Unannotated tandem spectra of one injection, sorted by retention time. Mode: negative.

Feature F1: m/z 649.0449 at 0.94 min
60.923:2 93.047:1 154.190:1 165.796:1 213.015:3 327.007:1 347.015:2 434.027:2 435.023:20 436.030:2 580.051:2 629.041:4 649.046:100

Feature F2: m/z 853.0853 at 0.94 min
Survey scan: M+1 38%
213.015:13 215.160:100 301.707:12 311.918:8 853.087:80

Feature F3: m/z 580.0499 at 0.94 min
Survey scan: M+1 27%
60.926:3 80.907:1 91.124:1 215.030:10 301.709:2 367.035:9 471.026:1 491.043:1 559.034:2 560.044:2 580.050:100

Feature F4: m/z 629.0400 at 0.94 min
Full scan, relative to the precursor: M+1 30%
60.921:2 60.924:3 215.021:22 241.930:2 260.200:1 481.011:2 521.018:2 609.036:2 629.039:100

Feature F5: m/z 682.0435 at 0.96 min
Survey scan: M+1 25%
60.918:9 61.913:3 109.924:3 143.010:15 213.014:29 331.098:4 453.034:100 626.881:3 650.054:11 682.043:71

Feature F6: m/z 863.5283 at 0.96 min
60.920:100 60.923:64 213.015:83 701.846:55 701.968:56 709.536:52

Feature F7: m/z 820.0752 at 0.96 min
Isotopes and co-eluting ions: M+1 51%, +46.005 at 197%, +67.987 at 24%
60.920:15 60.923:24 106.920:13 363.431:16 702.113:22 764.442:16 820.080:100

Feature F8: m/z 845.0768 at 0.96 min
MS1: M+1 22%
60.917:58 60.921:100 116.120:51 702.072:53 702.190:70 828.197:69 845.086:85

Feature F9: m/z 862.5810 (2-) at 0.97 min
60.918:100 74.208:30 74.760:31 78.370:31 185.489:39 213.015:47 583.724:35 609.875:39 702.156:52

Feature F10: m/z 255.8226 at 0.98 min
215.933:3 219.845:100

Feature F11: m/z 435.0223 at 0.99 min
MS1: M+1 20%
60.920:2 106.844:1 301.705:1 306.998:1 327.006:3 347.010:3 367.019:1 374.988:1 415.014:2 435.023:100

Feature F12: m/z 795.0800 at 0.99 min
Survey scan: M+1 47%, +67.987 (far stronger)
75.935:19 219.022:60 439.148:21 510.277:22 537.775:20 603.701:23 795.081:100

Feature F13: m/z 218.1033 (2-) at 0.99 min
127.869:100 128.878:8 159.860:30 172.867:4 174.990:2 181.897:6

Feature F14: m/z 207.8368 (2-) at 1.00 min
125.872:52 127.870:100 157.863:15 159.860:28 162.839:43 163.847:41 207.838:5 215.572:6

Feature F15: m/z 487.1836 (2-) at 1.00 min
66.137:7 73.040:71 82.456:7 85.040:9 173.057:12 218.922:22 259.107:100 487.183:58

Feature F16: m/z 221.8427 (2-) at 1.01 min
123.901:1 162.839:4 176.836:2 184.876:1 186.873:1 201.879:1 202.887:1 203.831:2 203.876:1 204.883:1 219.029:1 219.846:1 221.842:100

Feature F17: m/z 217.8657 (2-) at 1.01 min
127.869:100 128.877:7 159.860:27 172.867:4 181.897:6

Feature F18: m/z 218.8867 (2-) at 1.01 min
61.987:26 127.869:56 128.870:35 129.867:74 160.841:64 161.857:28 170.987:27 174.989:100 175.037:38 184.876:31 198.982:50 199.000:29 201.835:56 201.879:25

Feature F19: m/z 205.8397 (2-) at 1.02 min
123.878:2 125.872:100 157.863:29 160.842:30 161.850:28 162.982:2 205.840:3

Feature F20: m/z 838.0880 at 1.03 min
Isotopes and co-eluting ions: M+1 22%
60.919:100 61.904:40 101.053:43 332.270:47 702.335:91 702.466:61 838.079:75

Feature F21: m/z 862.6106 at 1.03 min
213.014:45 218.972:47 218.998:100 239.240:25 380.791:25 451.026:28

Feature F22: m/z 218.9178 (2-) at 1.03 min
61.988:27 127.870:59 128.870:37 129.867:100 160.842:94 161.856:36 174.989:99 175.037:33 190.992:26 198.982:47 201.835:90 201.880:30 202.887:40 217.410:80

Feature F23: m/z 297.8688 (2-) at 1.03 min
60.628:5 112.985:4 125.872:8 204.138:3 217.394:12 217.420:9 219.846:46 228.903:7 242.919:6 246.869:22 260.885:26 261.893:100 301.697:4 308.582:3

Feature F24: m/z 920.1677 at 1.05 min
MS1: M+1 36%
79.895:19 216.991:52 217.018:100 248.147:22 395.249:18 787.156:25

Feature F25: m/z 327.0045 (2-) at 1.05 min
56.457:2 57.945:2 60.919:3 60.922:3 68.798:2 72.139:2 101.501:2 216.980:6 217.016:6 266.987:2 286.993:8 301.707:3 307.001:24 327.005:100

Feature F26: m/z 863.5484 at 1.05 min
130.152:31 213.014:66 217.267:100 239.954:29 277.054:28 315.743:30 319.808:31 523.267:27

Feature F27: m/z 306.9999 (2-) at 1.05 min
54.610:3 60.696:7 77.483:3 96.959:3 103.920:3 112.985:3 114.662:3 214.925:3 216.387:15 216.414:10 231.838:3 266.990:8 286.992:26 307.000:100

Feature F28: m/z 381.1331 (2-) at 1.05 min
60.695:9 96.959:11 154.053:8 162.081:4 177.103:4 208.075:10 212.569:6 216.395:37 240.066:9 254.434:5 312.994:5 340.987:6 361.002:9 381.134:100

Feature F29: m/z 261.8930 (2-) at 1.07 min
160.842:12 202.888:8 210.892:8 219.067:12 219.845:100 220.855:3 223.839:60 224.908:5 225.837:8 228.903:21 242.919:26 246.869:39 261.893:54 279.857:13

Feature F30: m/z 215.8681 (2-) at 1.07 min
125.872:100 126.881:8 157.863:30 170.871:5

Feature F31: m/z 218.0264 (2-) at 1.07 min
127.869:100 128.878:7 159.860:29 172.867:3 181.898:6

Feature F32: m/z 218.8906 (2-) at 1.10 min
60.833:3 78.918:6 80.916:16 127.870:2 129.867:3 160.842:100 174.990:8 175.038:3 198.981:2 201.835:3 215.300:4 215.327:13

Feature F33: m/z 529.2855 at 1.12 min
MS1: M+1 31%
96.959:10 359.662:1 529.285:100

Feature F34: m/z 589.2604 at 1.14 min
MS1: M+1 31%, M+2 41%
96.959:5 216.843:4 531.301:100 589.259:24

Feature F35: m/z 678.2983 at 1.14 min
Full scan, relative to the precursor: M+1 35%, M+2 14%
96.959:7 124.007:8 531.301:100 678.299:8

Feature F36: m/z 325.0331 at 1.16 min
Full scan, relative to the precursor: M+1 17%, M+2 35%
135.031:74 215.091:4 267.074:100 325.032:4

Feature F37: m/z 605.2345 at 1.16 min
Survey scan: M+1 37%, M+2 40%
96.959:4 112.984:2 531.301:100 605.234:7

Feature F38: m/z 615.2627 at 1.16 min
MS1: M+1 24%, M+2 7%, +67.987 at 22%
96.959:4 112.985:3 215.062:12 267.075:5 325.034:2 531.300:100

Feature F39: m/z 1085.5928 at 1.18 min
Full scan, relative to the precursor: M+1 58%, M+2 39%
96.959:3 531.301:100 532.303:3 1085.596:11

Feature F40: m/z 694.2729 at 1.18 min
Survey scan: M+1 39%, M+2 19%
60.920:2 96.959:3 112.985:4 124.006:7 531.301:100

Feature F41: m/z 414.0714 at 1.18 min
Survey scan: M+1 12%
79.956:4 124.007:89 130.086:2 135.031:76 267.074:100 414.073:5

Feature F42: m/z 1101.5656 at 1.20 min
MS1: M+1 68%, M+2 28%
96.959:3 301.709:3 531.300:100 1101.556:4

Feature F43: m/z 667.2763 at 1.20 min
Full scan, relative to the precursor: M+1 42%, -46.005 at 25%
57.033:10 68.995:17 87.008:9 97.065:12 112.985:34 113.060:9 124.007:8 135.030:8 267.075:9 531.301:100 553.282:17

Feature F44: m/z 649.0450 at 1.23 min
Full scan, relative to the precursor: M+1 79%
59.013:2 68.995:6 73.028:2 87.008:2 89.023:2 112.985:12 113.060:2 213.015:3 387.026:3 435.022:20 531.306:3 580.056:3 629.039:3 649.046:100

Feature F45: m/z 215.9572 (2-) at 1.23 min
60.920:15 74.024:10 88.039:19 89.024:61 104.034:100 115.020:12 125.097:10 126.100:10 148.043:67 171.102:22 172.106:20 172.993:9 173.047:13 199.026:10

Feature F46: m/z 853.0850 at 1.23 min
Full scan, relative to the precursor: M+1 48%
60.917:27 68.995:25 97.065:13 111.885:10 112.985:32 157.861:11 159.851:11 213.014:24 275.978:10 531.301:52 532.304:14 549.430:13 702.194:20 853.093:100

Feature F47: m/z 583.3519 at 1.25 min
57.034:19 68.995:10 87.008:9 89.023:10 97.065:9 112.985:15 113.060:9 130.087:43 243.146:18 270.221:13 285.158:49 371.231:7 515.305:62 583.350:100

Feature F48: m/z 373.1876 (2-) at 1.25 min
57.034:75 59.013:40 73.029:20 87.008:100 89.023:26 95.049:35 97.065:34 99.044:23 113.060:71 143.071:25 215.417:26 215.443:40 355.142:19 373.182:82

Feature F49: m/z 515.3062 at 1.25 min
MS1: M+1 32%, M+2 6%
87.008:1 96.959:7 97.065:1 121.028:1 165.019:1 177.055:1 515.305:100

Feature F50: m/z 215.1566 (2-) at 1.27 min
57.034:15 59.013:14 73.028:19 87.008:29 89.023:26 103.039:14 104.034:29 111.081:14 115.019:13 125.096:44 153.091:30 153.128:82 171.102:100 197.118:38

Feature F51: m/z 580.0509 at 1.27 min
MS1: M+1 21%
54.007:1 57.033:2 59.013:1 87.008:2 89.023:2 97.065:1 99.044:1 301.705:1 347.259:1 367.035:9 491.043:3 559.039:2 560.044:2 580.050:100

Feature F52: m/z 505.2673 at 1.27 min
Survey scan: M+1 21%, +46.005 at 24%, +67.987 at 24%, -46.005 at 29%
57.033:43 59.013:21 71.013:11 87.008:59 89.023:29 95.049:28 97.065:36 99.044:35 112.984:17 113.060:35 127.040:11 159.067:11 202.861:10 215.845:100

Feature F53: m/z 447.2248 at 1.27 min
57.034:62 59.013:23 78.958:82 87.008:100 89.023:22 95.049:24 97.065:44 99.044:26 113.060:43 145.049:17 149.000:56 159.065:18 179.010:16 219.000:36

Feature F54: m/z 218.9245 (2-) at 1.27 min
57.034:34 87.008:48 88.039:64 89.023:57 133.065:78 135.031:29 145.061:39 173.060:54 174.989:100 175.038:37 190.989:63 191.071:34 198.981:37 199.000:32

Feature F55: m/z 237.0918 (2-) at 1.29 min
79.956:11 80.964:1 106.980:2 193.064:1 207.081:1 216.990:1 219.001:1 237.092:100

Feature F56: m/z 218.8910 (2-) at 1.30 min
57.034:16 87.008:31 88.039:100 89.024:47 133.065:44 145.062:34 146.082:54 173.061:32 174.990:60 178.994:23 190.988:46 191.071:29 198.982:17 199.001:19

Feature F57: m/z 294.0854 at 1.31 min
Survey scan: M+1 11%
59.013:17 136.015:2 150.042:5 164.046:5 178.037:35 189.041:3 191.058:3 192.038:6 206.068:23 207.040:6 216.053:5 217.036:3 234.063:100 294.085:30

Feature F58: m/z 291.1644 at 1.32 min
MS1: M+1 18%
64.969:2 71.049:4 79.956:83 80.964:5 113.096:3 129.092:2 146.082:22 227.201:4 291.164:100

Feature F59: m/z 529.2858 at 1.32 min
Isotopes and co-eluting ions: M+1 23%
57.034:2 59.013:1 87.007:3 96.959:12 97.065:2 99.044:1 112.985:2 113.060:3 121.028:1 143.070:1 165.018:1 216.829:6 216.854:2 529.284:100

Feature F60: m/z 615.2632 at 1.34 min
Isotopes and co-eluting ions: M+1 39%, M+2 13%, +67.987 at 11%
57.034:3 60.894:3 60.898:3 87.008:3 96.959:3 112.984:2 215.094:5 215.120:19 531.301:100

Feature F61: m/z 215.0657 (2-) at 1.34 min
57.034:10 59.013:13 73.028:9 87.008:17 89.023:15 104.034:18 111.081:11 125.096:31 153.092:18 153.128:100 171.102:65 171.137:12 194.989:10 197.118:34

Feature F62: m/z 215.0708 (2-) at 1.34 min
57.034:13 87.008:17 89.024:17 103.039:12 104.034:21 111.081:17 115.020:14 125.096:31 153.091:22 153.128:100 171.102:62 171.138:11 197.118:33 215.072:54

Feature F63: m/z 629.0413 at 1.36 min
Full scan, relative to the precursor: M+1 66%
57.033:3 60.922:5 68.995:2 87.008:2 113.059:2 120.969:1 139.174:2 301.705:3 417.685:2 609.035:2 629.039:100

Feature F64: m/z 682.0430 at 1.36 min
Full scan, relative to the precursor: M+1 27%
68.995:5 110.971:4 111.055:4 112.985:7 143.011:28 144.817:4 213.015:40 216.082:30 216.108:14 229.008:7 453.034:100 602.526:5 650.050:7 682.042:48

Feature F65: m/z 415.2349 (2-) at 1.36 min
57.034:36 59.013:36 73.029:19 87.008:100 89.023:14 97.065:32 99.044:16 111.081:19 113.060:31 125.060:23 125.096:21 143.071:36 216.083:36 327.005:19

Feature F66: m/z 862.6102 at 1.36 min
213.015:41 217.907:100 262.830:23 782.624:24 787.753:25

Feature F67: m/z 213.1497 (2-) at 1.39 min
57.034:3 78.958:2 83.049:2 88.039:2 140.011:4 145.061:5 151.112:2 153.128:2 169.123:4 169.160:2 192.990:1 197.992:5 213.149:100 217.405:3

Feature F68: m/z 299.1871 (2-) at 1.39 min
57.034:8 59.013:6 73.029:8 87.008:41 97.065:9 217.659:7 225.150:6 237.186:17 253.181:15 255.198:8 263.166:8 278.986:7 281.176:16 299.187:100

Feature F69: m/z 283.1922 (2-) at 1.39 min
57.034:8 59.013:6 73.029:7 87.008:9 88.040:8 97.065:6 150.042:20 151.046:15 217.644:11 221.192:5 239.166:9 239.202:33 265.181:26 283.193:100

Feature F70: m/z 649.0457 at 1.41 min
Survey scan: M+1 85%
57.034:2 60.920:3 68.995:2 89.024:2 112.985:3 213.014:3 367.019:2 387.025:2 435.023:18 436.034:2 521.019:2 580.046:2 629.041:4 649.046:100

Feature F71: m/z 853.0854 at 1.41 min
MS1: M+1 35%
219.261:41 305.975:9 327.930:10 543.051:9 581.663:11 625.066:10 838.294:11 853.086:100

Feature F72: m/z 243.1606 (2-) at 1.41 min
59.013:4 60.921:2 73.029:2 85.065:2 87.008:3 110.024:4 131.071:2 139.112:4 181.159:59 182.163:10 199.133:2 225.149:38 226.153:17 243.161:100

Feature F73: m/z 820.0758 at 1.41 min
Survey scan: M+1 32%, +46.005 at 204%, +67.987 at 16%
60.918:37 112.985:13 297.061:14 406.318:13 529.071:15 542.974:14 702.202:19 820.072:100

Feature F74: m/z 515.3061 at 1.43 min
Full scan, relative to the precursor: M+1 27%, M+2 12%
57.034:1 87.008:1 96.959:7 113.060:1 121.028:1 215.760:7 515.305:100

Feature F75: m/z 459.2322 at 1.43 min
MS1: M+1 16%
57.033:3 59.013:2 73.029:1 78.958:4 87.008:2 95.049:1 97.065:2 113.060:2 191.108:46 213.149:2 217.769:5 245.091:28 387.131:1 459.231:100

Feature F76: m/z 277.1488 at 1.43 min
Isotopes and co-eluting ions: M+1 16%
64.969:2 79.956:75 80.964:5 113.096:2 115.020:3 126.995:2 146.082:4 157.031:3 187.042:6 201.011:2 213.186:4 218.202:4 256.984:2 277.148:100

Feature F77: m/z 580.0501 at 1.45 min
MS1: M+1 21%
95.026:1 218.986:2 219.012:1 347.259:1 367.036:10 477.175:1 491.049:2 559.034:2 560.042:1 580.050:100

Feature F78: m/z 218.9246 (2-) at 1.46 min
68.476:16 87.008:21 89.024:36 132.990:19 133.065:22 154.992:21 162.104:18 170.988:25 174.990:100 175.038:31 178.993:45 190.990:46 198.982:43 199.000:61

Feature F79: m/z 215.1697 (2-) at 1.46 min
60.810:14 87.008:14 125.097:19 128.995:9 153.092:15 153.128:100 159.042:9 166.992:24 171.102:44 171.139:20 194.988:29 195.006:9 197.119:25 215.166:87

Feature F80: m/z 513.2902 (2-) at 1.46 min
59.013:2 60.665:4 62.691:2 87.008:3 96.959:5 140.345:2 163.620:2 174.471:2 177.055:2 216.842:14 402.930:2 496.857:2 513.290:100 531.777:2

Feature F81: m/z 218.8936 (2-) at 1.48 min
60.603:19 88.039:20 89.023:25 132.989:16 133.066:17 162.104:17 170.987:43 174.989:100 175.037:22 178.993:59 190.989:46 198.982:30 198.999:71 199.018:18

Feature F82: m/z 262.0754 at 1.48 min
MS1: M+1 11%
77.955:1 157.040:4 217.000:3 217.026:1 233.072:5 234.079:1 245.072:2 262.075:100

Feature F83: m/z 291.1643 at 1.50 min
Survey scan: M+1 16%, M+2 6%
64.969:2 79.956:78 80.964:5 113.097:3 129.091:2 227.201:3 291.164:100

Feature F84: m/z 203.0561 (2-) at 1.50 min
71.013:13 73.029:7 75.008:7 85.028:6 87.008:8 95.013:8 99.008:100 113.024:8 129.019:9 140.011:5 155.035:6 159.042:75 171.029:9 203.056:26

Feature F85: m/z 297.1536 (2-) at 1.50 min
83.049:1 183.012:6 197.027:4 198.036:2 217.420:5 228.989:1 235.206:2 253.183:2 253.218:6 255.199:1 256.985:3 276.991:2 279.197:5 297.154:100

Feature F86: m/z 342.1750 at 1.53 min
59.013:2 79.956:60 87.008:2 89.024:3 100.049:2 124.007:60 205.041:13 216.800:5 216.835:3 280.237:3 296.233:2 301.707:2 324.227:5 342.176:100

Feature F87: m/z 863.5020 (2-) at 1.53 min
60.736:10 60.739:20 64.339:9 82.641:9 82.725:9 128.619:9 140.743:9 213.014:21 215.958:100 313.149:10 339.150:9 354.364:11 814.710:11

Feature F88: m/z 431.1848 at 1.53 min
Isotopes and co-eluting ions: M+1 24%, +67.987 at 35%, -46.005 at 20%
57.034:9 60.922:15 73.028:8 78.958:12 89.023:20 125.097:9 173.058:53 187.097:16 199.038:64 231.075:100 355.169:11 390.994:15 411.004:28 431.186:25

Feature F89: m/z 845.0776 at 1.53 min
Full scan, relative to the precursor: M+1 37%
60.920:52 105.143:29 117.115:25 213.014:42 845.073:100

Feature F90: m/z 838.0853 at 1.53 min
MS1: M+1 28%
60.918:98 304.727:35 520.251:43 583.275:38 591.636:41 838.081:100

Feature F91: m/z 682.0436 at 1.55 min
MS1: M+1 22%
60.919:5 92.994:4 126.071:4 143.011:15 213.014:42 227.261:3 229.009:6 301.713:6 453.033:100 650.053:7 682.040:50

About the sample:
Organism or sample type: Danio rerio
Mass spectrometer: Thermo Q Exactive HF-X Orbitrap
Method: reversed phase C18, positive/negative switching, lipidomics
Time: 4 weeks
Genotype: tango2 mutant
Material: muscle
Sample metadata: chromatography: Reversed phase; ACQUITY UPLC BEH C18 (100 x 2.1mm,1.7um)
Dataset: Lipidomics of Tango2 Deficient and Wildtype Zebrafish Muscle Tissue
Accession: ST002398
